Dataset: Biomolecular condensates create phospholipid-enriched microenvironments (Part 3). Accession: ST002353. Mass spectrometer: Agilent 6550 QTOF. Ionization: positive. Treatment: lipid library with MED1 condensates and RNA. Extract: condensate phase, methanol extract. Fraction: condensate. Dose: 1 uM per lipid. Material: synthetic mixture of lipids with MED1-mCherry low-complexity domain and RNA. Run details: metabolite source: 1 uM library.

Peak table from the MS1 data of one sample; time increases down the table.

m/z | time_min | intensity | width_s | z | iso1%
177.127 | 25.94 | 5.5e3 | 27 | - | -
327.261 | 25.94 | 5.2e3 | 19 | - | -
341.240 | 25.94 | 4.6e3 | 29 | - | -
192.107 | 25.94 | 4.1e3 | 19 | - | -
341.276 | 25.94 | 3.9e3 | 24 | - | -
350.164 | 25.94 | 3.6e3 | 19 | - | -
231.098 | 25.94 | 3.0e3 | 19 | - | -
660.144 | 25.94 | 2.6e3 | 7 | - | -
673.157 | 25.94 | 2.5e3 | 5 | - | -
236.171 | 25.96 | 3.1e4 | 115 | - | -
187.070 | 25.96 | 2.2e4 | 16 | - | -
367.255 | 25.96 | 1.5e4 | 73 | - | -
352.157 | 25.96 | 1.1e4 | 20 | - | -
299.232 | 25.96 | 4.9e3 | 13 | - | -
259.140 | 25.96 | 4.8e3 | 7 | - | -
319.159 | 25.96 | 4.4e3 | 11 | - | -
385.130 | 25.96 | 3.8e3 | 25 | - | -
201.147 | 25.96 | 3.6e3 | 25 | - | -
288.183 | 25.96 | 2.8e3 | 15 | - | -
102.054 | 25.96 | 2.7e3 | 16 | - | -
381.237 | 25.98 | 2.0e4 | 35 | - | -
461.357 | 25.98 | 1.9e4 | 37 | 1 | 34
201.086 | 25.98 | 1.5e4 | 15 | - | -
337.212 | 25.98 | 1.5e4 | 30 | - | -
149.128 | 25.98 | 8.1e3 | 17 | - | -
349.305 | 25.98 | 7.6e3 | 24 | - | -
363.319 | 25.98 | 5.6e3 | 26 | - | -
683.083 | 25.98 | 4.3e3 | 12 | - | -
397.268 | 25.98 | 4.2e3 | 25 | - | -
88.074 | 25.98 | 4.1e3 | 17 | - | -
413.264 | 25.98 | 3.3e3 | 26 | - | -
404.061 | 25.98 | 2.5e3 | 5 | - | -
184.143 | 25.99 | 4.2e4 | 7 | - | -
198.158 | 25.99 | 2.9e4 | 14 | - | -
369.009 | 25.99 | 2.4e4 | 6 | - | -
206.139 | 25.99 | 2.2e4 | 6 | - | -
383.024 | 25.99 | 1.4e4 | 5 | - | -
139.121 | 25.99 | 1.4e4 | 7 | - | -
129.101 | 25.99 | 1.1e4 | 11 | - | -
143.115 | 25.99 | 1.1e4 | 16 | - | -
207.128 | 25.99 | 9.2e3 | 5 | - | -
255.180 | 25.99 | 8.6e3 | 7 | - | -
406.964 | 25.99 | 8.0e3 | 4 | - | -
261.159 | 25.99 | 7.9e3 | 10 | - | -
242.283 | 25.99 | 7.9e3 | 7 | - | -
411.285 | 25.99 | 7.4e3 | 38 | - | -
147.112 | 25.99 | 7.1e3 | 9 | - | -
136.939 | 25.99 | 6.9e3 | 4 | - | -
130.096 | 25.99 | 6.6e3 | 6 | - | -
212.174 | 25.99 | 6.6e3 | 8 | - | -
699.057 | 25.99 | 6.0e3 | 5 | - | -
196.141 | 25.99 | 5.7e3 | 11 | - | -
401.209 | 25.99 | 4.9e3 | 25 | - | -
390.991 | 25.99 | 4.2e3 | 8 | - | -
88.110 | 26.01 | 4.1e4 | 4 | - | -
363.156 | 26.01 | 3.9e4 | 18 | 1 | 20
118.121 | 26.01 | 3.5e4 | 4 | - | -
116.141 | 26.01 | 3.5e4 | 4 | - | -
349.141 | 26.01 | 3.4e4 | 22 | 1 | 21
331.129 | 26.01 | 3.4e4 | 17 | 1 | 20
178.121 | 26.01 | 3.2e4 | 4 | - | -
192.137 | 26.01 | 3.1e4 | 4 | - | -
176.139 | 26.01 | 2.8e4 | 10 | - | -
130.157 | 26.01 | 2.8e4 | 5 | - | -
124.110 | 26.01 | 2.8e4 | 4 | - | -
169.143 | 26.01 | 2.8e4 | 4 | - | -
138.126 | 26.01 | 2.1e4 | 4 | - | -
128.116 | 26.01 | 2.0e4 | 5 | - | -
134.116 | 26.01 | 1.9e4 | 4 | - | -
110.095 | 26.01 | 1.9e4 | 4 | - | -
263.104 | 26.01 | 1.8e4 | 12 | - | -
125.106 | 26.01 | 1.4e4 | 4 | - | -
142.132 | 26.01 | 1.4e4 | 5 | - | -
661.101 | 26.01 | 1.3e4 | 9 | - | -
156.076 | 26.01 | 1.2e4 | 3 | - | -
38.961 | 26.01 | 1.2e4 | 7 | - | -
115.084 | 26.01 | 1.1e4 | 4 | - | -
97.074 | 26.01 | 9.4e3 | 4 | - | -
675.115 | 26.01 | 9.3e3 | 9 | - | -
339.311 | 26.01 | 9.0e3 | 4 | - | -
99.089 | 26.01 | 8.7e3 | 4 | - | -
713.071 | 26.01 | 7.0e3 | 4 | - | -
225.052 | 26.01 | 7.0e3 | 10 | - | -
119.118 | 26.01 | 6.6e3 | 4 | - | -
136.111 | 26.01 | 6.5e3 | 4 | - | -
128.080 | 26.01 | 6.0e3 | 6 | - | -
208.133 | 26.01 | 5.5e3 | 4 | - | -
383.964 | 26.01 | 5.0e3 | 10 | - | -
234.149 | 26.01 | 4.0e3 | 5 | - | -
347.296 | 26.01 | 3.9e3 | 22 | - | -
330.225 | 26.03 | 4.1e4 | 5 | - | -
74.094 | 26.03 | 3.5e4 | 4 | - | -
71.057 | 26.03 | 2.6e4 | 4 | - | -
324.217 | 26.03 | 2.5e4 | 11 | - | -
100.084 | 26.03 | 2.3e4 | 4 | - | -
113.105 | 26.03 | 1.9e4 | 4 | - | -
366.262 | 26.03 | 1.8e4 | 3 | - | -
350.267 | 26.03 | 1.8e4 | 3 | - | -
398.288 | 26.03 | 1.5e4 | 4 | - | -
298.235 | 26.03 | 1.4e4 | 4 | - | -
122.094 | 26.03 | 1.3e4 | 17 | - | -
368.242 | 26.03 | 1.3e4 | 6 | - | -
260.185 | 26.03 | 9.2e3 | 12 | - | -
296.293 | 26.03 | 8.8e3 | 4 | - | -
395.253 | 26.03 | 7.7e3 | 4 | - | -
60.078 | 26.03 | 6.7e3 | 4 | - | -
162.127 | 26.03 | 6.6e3 | 6 | - | -
355.223 | 26.03 | 6.5e3 | 39 | - | -
339.231 | 26.04 | 3.6e4 | 5 | - | -
358.255 | 26.04 | 1.2e4 | 13 | - | -
659.140 | 26.04 | 1.1e4 | 6 | - | -
346.009 | 26.06 | 4.3e4 | 66 | 1 | 15
645.126 | 26.06 | 1.5e4 | 12 | - | -
121.046 | 26.06 | 1.1e4 | 7 | - | -
274.199 | 26.06 | 9.3e3 | 7 | - | -
210.151 | 26.06 | 7.9e3 | 10 | - | -
297.277 | 26.06 | 7.7e3 | 5 | - | -
97.061 | 26.06 | 7.2e3 | 11 | - | -
297.223 | 26.08 | 9.6e3 | 14 | - | -
119.087 | 26.08 | 9.5e3 | 62 | - | -
342.227 | 26.09 | 2.8e4 | 33 | - | -
195.175 | 26.09 | 1.4e4 | 29 | - | -
229.088 | 26.09 | 1.2e4 | 29 | - | -
296.212 | 26.11 | 3.5e4 | 7 | - | -
141.086 | 26.11 | 3.3e4 | 7 | - | -
138.088 | 26.11 | 3.0e4 | 15 | - | -
247.125 | 26.11 | 2.5e4 | 7 | - | -
241.211 | 26.11 | 2.2e4 | 9 | - | -
210.188 | 26.11 | 2.2e4 | 7 | - | -
269.242 | 26.11 | 2.0e4 | 9 | - | -
207.169 | 26.11 | 1.9e4 | 7 | - | -
279.263 | 26.11 | 1.7e4 | 8 | - | -
289.242 | 26.11 | 1.6e4 | 7 | - | -
193.117 | 26.11 | 1.4e4 | 7 | - | -
109.096 | 26.11 | 1.3e4 | 9 | - | -
233.185 | 26.11 | 1.3e4 | 7 | - | -
239.194 | 26.11 | 1.3e4 | 9 | - | -
229.083 | 26.11 | 1.3e4 | 10 | - | -
256.185 | 26.11 | 1.2e4 | 10 | - | -
265.208 | 26.11 | 1.2e4 | 7 | - | -
242.171 | 26.11 | 1.2e4 | 10 | - | -
195.169 | 26.11 | 1.2e4 | 7 | - | -
211.164 | 26.11 | 1.2e4 | 10 | - | -
177.122 | 26.11 | 1.1e4 | 7 | - | -
201.107 | 26.11 | 1.1e4 | 9 | - | -
240.161 | 26.11 | 1.1e4 | 7 | - | -
253.240 | 26.11 | 9.5e3 | 8 | - | -
278.258 | 26.11 | 9.4e3 | 8 | - | -
267.226 | 26.11 | 9.3e3 | 9 | - | -
137.091 | 26.11 | 9.0e3 | 8 | - | -
121.058 | 26.11 | 8.8e3 | 7 | - | -
250.183 | 26.11 | 8.5e3 | 7 | - | -
177.051 | 26.11 | 8.2e3 | 7 | - | -
231.168 | 26.11 | 7.4e3 | 9 | - | -
250.219 | 26.11 | 7.3e3 | 11 | - | -
203.140 | 26.13 | 2.4e4 | 18 | - | -
247.227 | 26.13 | 1.6e4 | 29 | - | -
358.220 | 26.13 | 1.4e4 | 9 | - | -
331.189 | 26.13 | 8.5e3 | 13 | - | -
205.122 | 26.13 | 7.3e3 | 10 | - | -
267.118 | 26.14 | 3.8e4 | 7 | - | -
177.086 | 26.14 | 3.5e4 | 27 | - | -
265.247 | 26.14 | 3.4e4 | 8 | - | -
195.096 | 26.14 | 3.1e4 | 7 | - | -
160.055 | 26.14 | 3.0e4 | 8 | - | -
323.128 | 26.14 | 2.9e4 | 10 | - | -
224.123 | 26.14 | 2.9e4 | 7 | - | -
299.157 | 26.14 | 2.8e4 | 8 | - | -
328.207 | 26.14 | 2.7e4 | 7 | - | -
261.104 | 26.14 | 2.6e4 | 8 | - | -
333.162 | 26.14 | 2.4e4 | 7 | - | -
183.096 | 26.14 | 2.2e4 | 7 | - | -
187.091 | 26.14 | 2.0e4 | 9 | - | -
205.154 | 26.14 | 2.0e4 | 9 | - | -
303.195 | 26.14 | 1.9e4 | 8 | - | -
199.164 | 26.14 | 1.7e4 | 9 | - | -
195.133 | 26.14 | 1.7e4 | 11 | - | -
314.092 | 26.14 | 1.5e4 | 7 | - | -
273.214 | 26.14 | 1.5e4 | 8 | - | -
223.119 | 26.14 | 1.4e4 | 9 | - | -
261.217 | 26.14 | 1.3e4 | 11 | - | -
282.239 | 26.14 | 1.3e4 | 7 | - | -
167.101 | 26.14 | 1.1e4 | 7 | - | -
275.160 | 26.14 | 1.1e4 | 7 | - | -
173.084 | 26.14 | 1.1e4 | 7 | - | -
211.199 | 26.14 | 1.0e4 | 7 | - | -
228.227 | 26.14 | 9.7e3 | 7 | - | -
281.205 | 26.14 | 9.3e3 | 10 | - | -
241.174 | 26.14 | 9.1e3 | 10 | - | -
207.132 | 26.14 | 8.8e3 | 8 | - | -
215.158 | 26.14 | 8.8e3 | 10 | - | -
239.227 | 26.14 | 8.6e3 | 9 | - | -
268.157 | 26.14 | 8.2e3 | 9 | - | -
159.097 | 26.14 | 8.1e3 | 10 | - | -
190.102 | 26.14 | 8.0e3 | 7 | - | -
280.253 | 26.14 | 7.1e3 | 10 | - | -
344.208 | 26.16 | 8.7e3 | 8 | - | -
249.186 | 26.18 | 4.2e4 | 29 | - | -
204.114 | 26.18 | 3.8e4 | 29 | - | -
265.254 | 26.18 | 3.7e4 | 29 | - | -
162.100 | 26.18 | 3.6e4 | 29 | - | -
316.084 | 26.18 | 3.0e4 | 32 | - | -
347.184 | 26.18 | 2.8e4 | 29 | - | -
213.149 | 26.18 | 2.5e4 | 29 | - | -
241.217 | 26.18 | 2.4e4 | 29 | - | -
171.139 | 26.18 | 2.0e4 | 29 | - | -
217.122 | 26.18 | 1.4e4 | 29 | - | -
283.266 | 26.18 | 1.4e4 | 14 | - | -
268.229 | 26.18 | 1.2e4 | 29 | - | -
275.166 | 26.18 | 1.2e4 | 32 | - | -
137.097 | 26.18 | 1.0e4 | 29 | - | -
317.057 | 26.18 | 8.5e3 | 25 | - | -
139.112 | 26.18 | 8.4e3 | 16 | - | -
105.034 | 26.18 | 7.9e3 | 14 | - | -
273.185 | 26.18 | 7.7e3 | 10 | - | -
322.295 | 26.18 | 7.1e3 | 8 | - | -
333.168 | 26.19 | 2.5e4 | 29 | - | -
255.233 | 26.19 | 2.3e4 | 32 | - | -
279.269 | 26.19 | 1.6e4 | 29 | - | -
245.190 | 26.19 | 1.3e4 | 29 | - | -
190.108 | 26.19 | 1.0e4 | 29 | - | -
207.139 | 26.19 | 1.0e4 | 13 | - | -
121.050 | 26.19 | 1.0e4 | 74 | - | -
239.234 | 26.19 | 9.8e3 | 18 | - | -
643.167 | 26.19 | 8.4e3 | 12 | - | -
305.264 | 26.19 | 8.1e3 | 18 | - | -
299.163 | 26.21 | 3.0e4 | 29 | - | -
331.101 | 26.21 | 2.7e4 | 29 | - | -
259.199 | 26.21 | 1.8e4 | 14 | - | -
123.045 | 26.21 | 1.8e4 | 29 | - | -
179.144 | 26.21 | 1.2e4 | 29 | - | -
170.090 | 26.21 | 1.0e4 | 20 | - | -
278.264 | 26.21 | 9.3e3 | 23 | - | -
233.117 | 26.21 | 9.2e3 | 20 | - | -
163.040 | 26.23 | 3.6e4 | 29 | - | -
195.138 | 26.23 | 1.7e4 | 29 | - | -
314.097 | 26.23 | 1.5e4 | 28 | - | -
265.215 | 26.23 | 1.5e4 | 29 | - | -
270.176 | 26.23 | 1.2e4 | 28 | - | -
281.249 | 26.23 | 1.0e4 | 33 | - | -
255.194 | 26.23 | 8.8e3 | 28 | - | -
280.197 | 26.23 | 8.0e3 | 21 | - | -
138.092 | 26.26 | 2.7e4 | 29 | - | -
153.092 | 26.26 | 1.9e4 | 33 | - | -
109.102 | 26.26 | 1.5e4 | 29 | - | -
261.222 | 26.26 | 1.5e4 | 29 | - | -
101.060 | 26.26 | 8.4e3 | 6 | - | -
205.118 | 26.26 | 8.3e3 | 5 | - | -
150.027 | 26.26 | 8.1e3 | 12 | - | -
185.118 | 26.26 | 8.0e3 | 20 | - | -
183.138 | 26.26 | 7.9e3 | 18 | - | -
328.213 | 26.27 | 3.1e4 | 32 | - | -
183.102 | 26.27 | 2.3e4 | 32 | - | -
239.128 | 26.27 | 2.3e4 | 17 | - | -
185.154 | 26.27 | 1.4e4 | 29 | - | -
256.192 | 26.27 | 1.4e4 | 29 | - | -
291.231 | 26.27 | 1.4e4 | 7 | - | -
250.113 | 26.27 | 1.3e4 | 29 | - | -
210.157 | 26.27 | 1.0e4 | 13 | - | -
250.188 | 26.27 | 9.1e3 | 23 | - | -
292.275 | 26.27 | 8.0e3 | 7 | - | -
224.129 | 26.29 | 3.4e4 | 32 | - | -
281.211 | 26.29 | 1.0e4 | 29 | - | -
122.097 | 26.29 | 9.8e3 | 14 | - | -
274.203 | 26.29 | 8.4e3 | 26 | - | -
171.103 | 26.31 | 1.8e4 | 29 | - | -
247.095 | 26.31 | 1.1e4 | 29 | - | -
313.147 | 26.31 | 1.0e4 | 29 | - | -
207.103 | 26.31 | 8.3e3 | 17 | - | -
296.212 | 26.34 | 3.5e4 | 9 | - | -
155.065 | 26.34 | 3.3e4 | 9 | - | -
285.165 | 26.34 | 2.8e4 | 9 | - | -
220.136 | 26.34 | 2.7e4 | 9 | - | -
291.260 | 26.34 | 2.6e4 | 9 | - | -
323.180 | 26.34 | 2.4e4 | 9 | - | -
247.125 | 26.34 | 2.4e4 | 9 | - | -
303.195 | 26.34 | 1.9e4 | 9 | - | -
132.060 | 26.34 | 1.7e4 | 9 | - | -
279.263 | 26.34 | 1.6e4 | 9 | - | -
236.091 | 26.34 | 1.6e4 | 9 | - | -
258.171 | 26.34 | 1.4e4 | 9 | - | -
358.218 | 26.34 | 1.4e4 | 9 | - | -
247.220 | 26.34 | 1.4e4 | 9 | - | -
282.239 | 26.34 | 1.3e4 | 9 | - | -
266.178 | 26.34 | 1.2e4 | 9 | - | -
343.220 | 26.34 | 1.2e4 | 7 | - | -
229.082 | 26.34 | 1.2e4 | 9 | - | -
198.152 | 26.34 | 1.1e4 | 9 | - | -
229.174 | 26.34 | 1.0e4 | 14 | - | -
357.241 | 26.34 | 1.0e4 | 9 | - | -
271.199 | 26.34 | 1.0e4 | 14 | - | -
232.149 | 26.34 | 9.7e3 | 9 | - | -
327.073 | 26.34 | 9.5e3 | 9 | - | -
359.080 | 26.34 | 9.5e3 | 9 | - | -
324.211 | 26.34 | 9.5e3 | 10 | - | -
121.058 | 26.34 | 9.1e3 | 9 | - | -
137.060 | 26.36 | 2.9e4 | 29 | - | -
127.076 | 26.36 | 1.8e4 | 32 | - | -
211.099 | 26.36 | 1.7e4 | 29 | - | -
179.107 | 26.36 | 1.4e4 | 29 | - | -
109.065 | 26.36 | 1.2e4 | 29 | - | -
199.097 | 26.36 | 9.7e3 | 29 | - | -
143.081 | 26.36 | 9.6e3 | 33 | - | -
268.163 | 26.36 | 8.8e3 | 29 | - | -
267.118 | 26.37 | 4.1e4 | 9 | - | -
295.098 | 26.37 | 4.0e4 | 9 | - | -
215.123 | 26.37 | 3.9e4 | 9 | - | -
177.083 | 26.37 | 3.8e4 | 9 | - | -
249.216 | 26.37 | 3.7e4 | 9 | - | -
219.168 | 26.37 | 3.2e4 | 9 | - | -
227.154 | 26.37 | 2.8e4 | 9 | - | -
342.222 | 26.37 | 2.6e4 | 9 | - | -
227.195 | 26.37 | 2.6e4 | 9 | - | -
282.274 | 26.37 | 2.4e4 | 9 | - | -
205.153 | 26.37 | 2.3e4 | 9 | - | -
187.067 | 26.37 | 1.6e4 | 9 | - | -
253.172 | 26.37 | 1.5e4 | 9 | - | -
292.193 | 26.37 | 1.4e4 | 9 | - | -
201.106 | 26.37 | 1.4e4 | 9 | - | -
275.250 | 26.37 | 1.3e4 | 9 | - | -
339.223 | 26.37 | 1.3e4 | 9 | - | -
331.121 | 26.37 | 1.2e4 | 9 | - | -
177.122 | 26.37 | 1.2e4 | 9 | - | -
251.123 | 26.37 | 1.2e4 | 9 | - | -
121.045 | 26.37 | 1.1e4 | 9 | - | -
111.075 | 26.37 | 1.1e4 | 9 | - | -
303.263 | 26.37 | 9.7e3 | 9 | - | -
199.091 | 26.37 | 9.7e3 | 7 | - | -
170.084 | 26.37 | 9.3e3 | 9 | - | -
205.116 | 26.37 | 9.3e3 | 8 | - | -
217.152 | 26.37 | 9.2e3 | 7 | - | -
241.139 | 26.37 | 9.1e3 | 9 | - | -
210.150 | 26.37 | 8.9e3 | 8 | - | -
267.153 | 26.39 | 4.1e4 | 9 | 1 | 22
261.103 | 26.39 | 3.1e4 | 9 | - | -
299.157 | 26.39 | 2.8e4 | 9 | - | -
255.227 | 26.39 | 2.2e4 | 9 | - | -
179.065 | 26.39 | 1.9e4 | 9 | - | -
199.164 | 26.39 | 1.8e4 | 9 | - | -
207.169 | 26.39 | 1.8e4 | 9 | - | -
155.101 | 26.39 | 1.7e4 | 9 | - | -
287.231 | 26.39 | 1.6e4 | 9 | - | -
201.082 | 26.39 | 1.5e4 | 9 | - | -
227.123 | 26.39 | 1.4e4 | 8 | - | -
167.101 | 26.39 | 1.3e4 | 9 | - | -
195.169 | 26.39 | 1.3e4 | 9 | - | -
267.225 | 26.39 | 1.1e4 | 9 | - | -
122.091 | 26.39 | 9.9e3 | 7 | - | -
247.163 | 26.39 | 9.3e3 | 9 | - | -
267.124 | 26.41 | 4.2e4 | 32 | - | -
249.222 | 26.41 | 3.8e4 | 29 | - | -
296.218 | 26.41 | 3.7e4 | 33 | - | -
269.175 | 26.41 | 3.7e4 | 29 | - | -
195.102 | 26.41 | 3.3e4 | 33 | - | -
219.174 | 26.41 | 3.3e4 | 29 | - | -
247.131 | 26.41 | 2.8e4 | 32 | - | -
205.087 | 26.41 | 2.5e4 | 29 | - | -
291.266 | 26.41 | 2.5e4 | 33 | - | -
269.248 | 26.41 | 1.9e4 | 29 | - | -
207.175 | 26.41 | 1.8e4 | 34 | - | -
247.206 | 26.41 | 1.5e4 | 29 | - | -
282.245 | 26.41 | 1.4e4 | 33 | - | -
233.191 | 26.41 | 1.4e4 | 33 | - | -
181.160 | 26.41 | 1.2e4 | 29 | - | -
228.233 | 26.41 | 1.2e4 | 32 | - | -
386.256 | 26.41 | 1.1e4 | 34 | - | -
121.064 | 26.41 | 1.1e4 | 32 | - | -
232.156 | 26.41 | 1.1e4 | 29 | - | -
215.163 | 26.41 | 1.0e4 | 29 | - | -
327.079 | 26.41 | 9.6e3 | 23 | - | -
181.086 | 26.41 | 9.6e3 | 16 | - | -
166.095 | 26.41 | 8.8e3 | 16 | - | -
97.066 | 26.41 | 8.3e3 | 22 | - | -
249.180 | 26.42 | 3.9e4 | 9 | - | -
224.123 | 26.42 | 3.3e4 | 9 | - | -
163.070 | 26.42 | 2.3e4 | 9 | - | -
259.192 | 26.42 | 1.7e4 | 9 | - | -
219.097 | 26.42 | 1.7e4 | 9 | - | -
195.132 | 26.42 | 1.6e4 | 9 | - | -
179.101 | 26.42 | 1.3e4 | 9 | - | -
247.088 | 26.42 | 1.2e4 | 9 | - | -
275.159 | 26.42 | 1.2e4 | 9 | - | -
99.039 | 26.42 | 1.2e4 | 9 | - | -
264.238 | 26.42 | 1.1e4 | 9 | - | -
250.107 | 26.42 | 1.1e4 | 9 | - | -
313.141 | 26.42 | 1.1e4 | 9 | - | -
268.222 | 26.42 | 1.1e4 | 9 | - | -
269.202 | 26.42 | 1.0e4 | 9 | - | -
191.137 | 26.42 | 9.9e3 | 9 | - | -
143.075 | 26.42 | 9.7e3 | 9 | - | -
190.101 | 26.42 | 8.4e3 | 9 | - | -
280.191 | 26.42 | 7.9e3 | 9 | - | -
137.054 | 26.44 | 2.7e4 | 9 | - | -
347.178 | 26.44 | 2.6e4 | 9 | - | -
273.215 | 26.44 | 1.6e4 | 9 | - | -
289.243 | 26.44 | 1.6e4 | 9 | - | -
213.107 | 26.44 | 1.5e4 | 9 | - | -
181.117 | 26.44 | 1.4e4 | 9 | - | -
173.084 | 26.44 | 1.3e4 | 9 | - | -
123.075 | 26.44 | 1.2e4 | 9 | - | -
